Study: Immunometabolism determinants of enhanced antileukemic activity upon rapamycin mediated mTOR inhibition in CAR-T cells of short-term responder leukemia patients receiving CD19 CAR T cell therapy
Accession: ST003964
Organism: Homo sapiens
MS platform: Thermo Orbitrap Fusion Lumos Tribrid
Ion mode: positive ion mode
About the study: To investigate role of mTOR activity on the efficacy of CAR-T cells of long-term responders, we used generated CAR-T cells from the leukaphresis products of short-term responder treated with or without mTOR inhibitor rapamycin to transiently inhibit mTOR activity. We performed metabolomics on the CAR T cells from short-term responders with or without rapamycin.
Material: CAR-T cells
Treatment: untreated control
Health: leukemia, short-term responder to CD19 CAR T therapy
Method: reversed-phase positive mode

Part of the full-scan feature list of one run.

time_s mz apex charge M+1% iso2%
918 111.0202 8.6e6 - - -
918 702.5367 3.0e6 1 46 -
919 614.4840 6.7e6 1 36 -
919 658.5105 5.1e6 1 37 -
919 112.0179 4.0e6 - - -
920 637.3056 1.1e8 1 36 8
920 654.3323 3.3e7 1 37 7
920 139.9879 5.2e6 - - -
920 659.2875 4.2e6 1 41 -
920 581.2429 3.2e6 1 29 -
920 1290.6278 2.9e6 1 72 -
920 682.3633 1.3e7 1 38 7
920 570.4578 9.5e6 1 38 -
921 526.4315 1.3e7 1 28 6
922 482.4052 1.4e7 1 28 4
922 139.9878 5.1e6 - - -
923 438.3792 1.1e7 1 26 -
923 394.3528 5.7e6 1 29 -
924 122.0965 1.1e8 - - -
924 427.3034 5.1e6 1 23 -
924 630.1745 2.4e6 - - -
925 387.3107 6.3e6 1 26 -
925 121.1012 2.5e6 - - -
925 141.9833 2.5e6 - - -
926 182.9852 3.7e6 - - -
926 522.5973 2.4e6 1 47 -
926 122.1001 2.8e6 - - -
927 123.0803 1.3e7 - - -
927 139.9878 6.3e6 - - -
927 141.9586 2.7e6 - - -
928 110.0200 3.0e6 - - -
928 850.2510 1.2e7 1 85 66
929 100.5099 3.9e6 - - -
929 169.0859 3.4e6 - - -
930 118.0651 2.3e6 - - -
930 381.3363 6.2e6 1 35 -
930 426.3945 2.2e6 1 40 -
931 683.3475 2.7e7 1 40 8
931 728.4054 1.6e7 1 37 11
931 700.3740 1.4e7 1 42 10
931 122.1005 2.7e6 - - -
931 111.0202 1.4e7 - - -
931 139.9878 6.7e6 - - -
931 705.3295 4.4e6 1 42 -
931 999.2888 3.0e6 1 90 -
931 998.2881 2.9e6 - - -
933 112.0179 5.7e6 - - -
935 184.9856 5.1e6 - - -
936 270.2792 7.4e6 1 17 -
936 377.2293 2.3e6 - - -
937 256.2636 8.7e6 1 20 -
937 137.0961 3.8e6 - - -
937 145.9855 3.3e6 - - -
937 392.2281 2.6e6 - - -
937 186.9811 2.3e6 - - -
937 111.0804 2.2e6 - - -
937 364.2331 3.8e6 1 24 -
937 376.2329 2.7e6 - - -
937 380.2279 2.5e6 - - -
937 436.2542 2.4e6 - - -
938 124.0868 4.7e7 - - -
939 628.4998 2.7e6 1 42 -
939 332.2069 2.3e6 - - -
940 584.4734 3.8e6 1 34 -
940 420.2595 2.5e6 1 28 -
940 234.1322 2.3e6 - - -
940 358.2440 7.3e6 2 43 -
940 540.4470 5.1e6 1 39 -
940 523.3826 4.4e6 2 64 -
940 360.2384 2.3e6 2 48 -
941 359.2444 5.1e6 2 42 -
941 235.1325 3.4e6 2 27 -
941 313.2739 2.8e6 - - -
941 496.4207 6.6e6 1 33 -
943 452.3947 7.5e6 1 23 -
943 408.3685 4.1e6 1 32 -
944 202.2165 3.9e6 - - -
944 179.1067 2.6e6 - - -
945 111.0202 1.0e7 - - -
945 445.1201 3.0e6 1 37 21
946 554.1758 5.3e7 1 46 31
946 371.1011 4.6e7 1 28 17
946 355.0700 1.9e7 1 28 18
946 223.0638 7.9e6 - - -
946 582.2073 5.5e6 1 48 36
946 248.0590 4.7e6 - - -
946 537.1495 4.5e6 1 52 36
946 519.1388 3.4e6 - - -
947 550.6287 1.3e7 1 38 8
947 118.1226 2.5e6 - - -
947 505.3670 2.3e6 1 39 -
948 122.0964 1.4e8 - - -
949 647.4225 2.9e6 1 47 -
950 362.2174 2.7e6 - - -
951 302.1965 2.3e6 - - -
952 123.0803 1.3e7 - - -
953 924.2694 9.3e6 1 89 79
954 683.3473 1.6e7 1 42 9
954 111.0202 7.5e6 - - -
954 728.4050 2.6e6 - - -
955 700.3737 2.7e6 1 65 -
956 346.2224 2.9e6 - - -
956 274.1650 2.3e6 - - -
957 353.3414 2.6e6 1 26 -
957 459.2659 3.1e6 - - -
958 144.9821 8.1e7 - - -
958 146.9803 3.8e7 1 5 -
958 121.9662 4.0e6 - - -
958 704.1930 3.3e6 1 55 48
958 103.9554 2.9e6 - - -
958 404.2644 2.4e6 - - -
958 408.2594 2.4e6 - - -
959 336.2018 3.5e6 - - -
960 320.2069 2.9e6 - - -
960 352.2330 3.8e6 - - -
960 324.2018 2.4e6 - - -
961 130.1590 2.5e6 - - -
963 654.3321 6.6e6 1 38 -
963 637.3054 5.8e6 1 30 -
963 124.0868 3.4e7 1 6 -
963 455.3345 6.8e6 1 32 -
963 415.3421 5.8e6 1 25 -
963 341.3050 2.3e6 - - -
964 450.3791 3.3e6 1 32 -
966 138.0913 2.6e7 - - -
967 124.0868 3.8e7 - - -
969 318.1913 3.7e6 1 19 -
969 426.3944 2.5e6 - - -
969 183.1017 2.3e6 - - -
970 423.3835 4.0e6 1 36 -
973 667.4790 2.7e6 2 70 -
973 645.4663 2.7e6 2 95 -
975 623.4528 3.9e6 2 68 -
976 123.0997 1.2e7 - - -
976 601.4402 4.9e6 2 51 -
977 579.4267 4.4e6 2 59 -
978 557.4136 3.6e6 2 43 -
980 381.2975 1.1e7 1 21 -
980 416.3524 3.8e6 1 25 -
980 359.3156 3.4e6 - - -
980 341.3050 3.1e6 1 28 -
981 685.4354 2.3e6 1 42 -
982 284.2949 2.4e6 1 27 -
982 628.1946 7.0e7 1 58 39
982 371.1011 1.5e7 1 27 16
982 656.2259 4.2e6 1 44 31
982 429.0887 2.9e6 1 34 -
982 415.1941 2.5e6 - - -
983 355.0699 1.1e7 1 26 19
983 123.0803 1.0e7 - - -
983 445.1200 5.6e6 1 40 25
983 223.0638 4.2e6 - - -
983 248.0590 3.1e6 - - -
983 633.1498 2.5e6 - - -
985 537.5353 3.2e6 1 36 -
986 124.0868 3.1e7 - - -
988 123.0803 1.2e7 1 11 -
989 247.1667 3.8e6 - - -
990 138.0913 2.6e7 - - -
993 665.4325 4.7e6 1 47 15
993 1148.3227 2.6e6 - - -
995 123.0803 1.1e7 - - -
997 1146.3241 2.6e6 1 90 -
998 439.3395 6.4e6 1 29 -
998 1073.3067 3.1e6 1 102 -
998 123.0803 1.1e7 - - -
998 369.1884 4.7e6 1 19 -
998 139.0753 2.8e6 - - -
998 501.2671 2.4e6 - - -
999 381.1885 3.3e6 - - -
1000 385.1833 4.2e6 - - -
1000 387.1990 3.4e6 - - -
1000 397.1833 2.6e6 - - -
1001 367.1727 3.2e6 1 18 -
1001 441.2096 2.4e6 - - -
1001 313.1626 4.8e6 - - -
1001 295.1521 3.3e6 - - -
1001 1072.3058 3.2e6 - - -
1002 329.1572 1.0e7 - - -
1002 393.2979 4.1e6 1 22 -
1002 443.2253 4.0e6 1 25 -
1002 457.2411 2.3e6 - - -
1002 123.0803 1.1e7 - - -
1003 383.2043 2.8e6 - - -
1005 123.0803 1.1e7 - - -
1005 664.4572 5.6e6 - - -
1005 341.1571 4.5e6 - - -
1005 934.6395 4.4e6 1 56 21
1005 473.3179 3.9e6 1 35 -
1005 343.1729 3.3e6 - - -
1005 459.2201 2.8e6 - - -
1005 403.1940 3.4e6 - - -
1005 804.5511 3.2e6 1 54 -
1005 399.1991 3.0e6 - - -
1005 455.2253 2.5e6 - - -
1006 325.1625 2.9e6 - - -
1006 439.2305 2.7e6 - - -
1007 311.1469 4.8e6 - - -
1007 351.1780 2.6e6 - - -
1007 483.2565 2.4e6 - - -
1007 499.2514 2.3e6 - - -
1008 776.2320 3.3e7 - - -
1008 724.5275 3.3e6 1 49 -
1008 780.5512 3.2e6 - - -
1008 425.2149 2.8e6 - - -
1008 123.0804 9.9e6 - - -
1008 323.1467 3.1e6 - - -
1009 427.2304 2.8e6 - - -
1010 777.2327 2.3e7 - - -
1010 778.2307 1.9e7 1 46 21
1010 782.5689 1.6e7 1 49 -
1010 758.5690 1.6e7 - - -
1010 663.4537 1.1e7 - - -
1010 808.5843 3.1e6 1 54 -
1011 138.0913 3.2e7 1 9 -
1012 759.5725 7.2e6 - - -
1012 784.5805 3.8e6 - - -
1012 112.0179 8.0e6 - - -
1013 152.0706 1.2e7 - - -
1013 123.0804 8.2e6 - - -
1013 118.0862 4.0e6 - - -
1014 123.0997 4.0e6 - - -
1016 111.0202 4.1e7 - - -
1016 139.9879 2.6e7 1 4 35
1016 184.9856 2.0e7 1 5 39
1016 100.5099 1.1e7 - - -
1016 111.5218 4.0e6 - - -
1016 140.9957 3.4e6 - - -
1016 151.0352 3.2e6 1 15 16
1016 760.5777 2.6e6 - - -
1016 123.0403 2.5e6 1 15 -
1017 112.0179 1.6e7 - - -
1017 113.0167 2.6e6 - - -
1017 207.0175 2.3e6 - - -
1018 102.0338 5.7e6 - - -
1018 273.9169 2.3e6 - - -
1018 167.0128 5.9e6 1 5 -
1019 102.0338 7.2e6 - - -
1020 125.9862 5.8e6 - - -
1022 369.3514 3.1e6 1 32 -
1024 100.5099 5.5e6 - - -
1026 123.0804 4.1e6 - - -
1037 123.0804 2.7e6 - - -
1044 158.9613 4.9e6 - - -
1044 113.9636 2.7e6 - - -
1048 113.9637 2.9e6 - - -
1052 113.9636 3.4e6 - - -
1061 158.9613 1.6e7 - - -
1061 113.9636 4.3e6 - - -
1064 113.9637 4.1e6 - - -
1065 128.9507 2.6e6 - - -
1067 158.9613 1.8e7 - - -
1068 144.9822 5.3e6 - - -
1071 158.9613 1.9e7 - - -
1074 144.9822 5.1e6 - - -
1074 128.9507 2.9e6 - - -
1079 122.0964 5.1e6 - - -
1086 122.0964 4.5e6 - - -
1087 158.9613 2.4e7 - - -
1087 144.9822 4.3e6 - - -
1094 144.9822 4.0e6 - - -
1094 113.9637 5.3e6 - - -
1094 169.9773 5.2e6 - - -
1094 128.9508 3.6e6 - - -
1094 137.9875 2.6e6 - - -
1097 158.9614 2.7e7 - - -
1101 158.9614 2.7e7 - - -
1102 128.9508 3.7e6 - - -
1103 199.9879 3.2e6 - - -
1104 128.9508 3.6e6 - - -
1106 144.9822 3.9e6 - - -
1115 144.9822 4.0e6 - - -
1116 128.9508 3.5e6 - - -
1116 141.9586 2.3e6 - - -
1120 158.9614 2.4e7 - - -
1121 144.9822 3.3e6 - - -
1131 144.9822 3.0e6 - - -
1135 128.9508 2.8e6 - - -
1137 139.9822 2.3e6 - - -
1144 158.9614 2.0e7 - - -
1151 144.9822 2.7e6 - - -
1156 144.9822 2.6e6 - - -
1158 158.9613 1.8e7 - - -
1159 144.9822 2.3e6 - - -
1161 158.9614 1.8e7 - - -
1163 144.9822 2.4e6 - - -
1174 141.9586 2.5e6 - - -
1175 158.9614 1.7e7 - - -
1180 158.9613 1.6e7 - - -
1180 139.9822 3.4e6 - - -
1188 158.9613 1.5e7 - - -
1194 139.9822 3.6e6 - - -
